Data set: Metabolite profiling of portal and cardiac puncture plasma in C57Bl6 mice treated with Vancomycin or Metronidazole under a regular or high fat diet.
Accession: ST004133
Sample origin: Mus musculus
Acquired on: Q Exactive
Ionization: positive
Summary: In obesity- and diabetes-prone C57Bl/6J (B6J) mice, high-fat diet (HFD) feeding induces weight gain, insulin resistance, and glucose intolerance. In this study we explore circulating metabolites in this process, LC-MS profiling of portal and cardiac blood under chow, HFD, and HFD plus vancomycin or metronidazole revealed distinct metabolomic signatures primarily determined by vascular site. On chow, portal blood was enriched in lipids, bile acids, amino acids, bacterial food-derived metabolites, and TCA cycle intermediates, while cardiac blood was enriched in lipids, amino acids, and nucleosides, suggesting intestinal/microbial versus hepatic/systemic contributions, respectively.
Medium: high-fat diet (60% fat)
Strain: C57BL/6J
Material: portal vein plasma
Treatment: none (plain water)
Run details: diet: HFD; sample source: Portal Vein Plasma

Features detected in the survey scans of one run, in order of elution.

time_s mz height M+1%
173 285.045 2.0e5 -
173 177.042 1.7e5 -
173 158.080 1.4e5 -
175 106.065 6.4e5 -
176 172.096 1.9e5 -
176 137.070 4.8e5 10
178 337.173 2.3e5 25
178 144.981 2.0e5 -
178 448.048 2.0e5 -
178 170.062 1.8e5 -
178 106.064 7.7e5 -
178 117.054 7.6e5 -
178 99.043 4.4e5 -
179 81.033 4.2e5 -
179 221.120 5.8e5 -
179 179.127 4.0e5 11
179 499.054 2.1e5 -
180 86.096 3.1e5 -
180 262.036 1.4e5 -
181 97.039 3.7e5 -
181 715.057 4.4e5 -
181 404.261 2.2e5 -
182 91.021 1.5e5 -
183 356.264 4.2e5 -
183 717.054 2.6e5 -
183 373.271 2.4e6 24
183 355.260 1.7e6 -
183 347.121 1.7e6 -
183 245.075 1.2e6 -
183 713.060 5.5e5 -
183 106.064 5.3e5 -
183 711.063 4.5e5 9
183 97.039 4.1e5 -
183 444.054 3.2e5 -
183 76.272 3.0e5 -
183 203.076 2.5e5 -
183 128.045 2.1e5 -
184 497.057 1.6e5 -
185 501.051 1.6e5 -
186 229.080 1.5e5 -
187 111.055 1.0e6 -
187 117.054 5.4e5 -
187 208.096 3.5e5 -
187 428.325 3.3e5 -
187 230.137 2.1e5 16
189 144.981 3.5e5 -
189 146.979 2.1e5 -
189 427.322 2.2e6 -
189 111.055 9.7e5 -
190 86.096 2.8e5 -
191 76.271 3.6e5 -
191 76.271 2.5e5 -
191 130.049 2.6e5 -
191 269.184 9.7e5 17
191 212.163 7.4e5 13
191 131.117 4.7e5 -
191 454.349 3.1e5 30
192 286.210 1.9e6 15
192 251.101 7.1e5 15
192 194.047 5.7e5 -
192 348.124 3.1e5 -
192 668.453 2.8e5 -
192 431.274 2.6e5 -
193 331.268 2.3e5 -
193 689.472 1.7e5 22
193 76.384 1.4e5 -
193 224.090 4.1e5 13
193 86.096 2.4e5 -
194 76.272 4.1e5 -
194 291.168 1.5e6 18
194 688.469 9.8e5 -
195 223.153 5.9e5 -
195 124.086 3.5e5 -
195 146.080 2.2e5 -
195 731.521 3.4e5 -
195 708.445 3.0e5 -
197 144.981 5.6e5 -
197 146.979 3.1e5 -
197 131.533 2.6e5 -
197 111.020 2.4e5 -
199 74.351 3.3e5 -
199 74.350 1.9e5 -
200 632.166 2.2e6 -
200 74.351 3.6e5 -
201 686.171 4.0e5 -
201 630.171 1.5e5 -
201 665.164 2.9e5 -
201 649.168 1.9e5 45
201 672.175 1.3e6 20
201 633.170 1.0e6 25
201 657.198 4.1e5 -
201 678.170 1.8e5 39
201 74.351 3.7e5 -
202 614.176 7.9e5 40
202 611.245 3.2e5 -
202 74.350 2.6e5 -
202 619.158 2.4e5 -
202 658.201 1.9e5 -
202 656.125 1.9e5 -
202 682.120 1.8e5 -
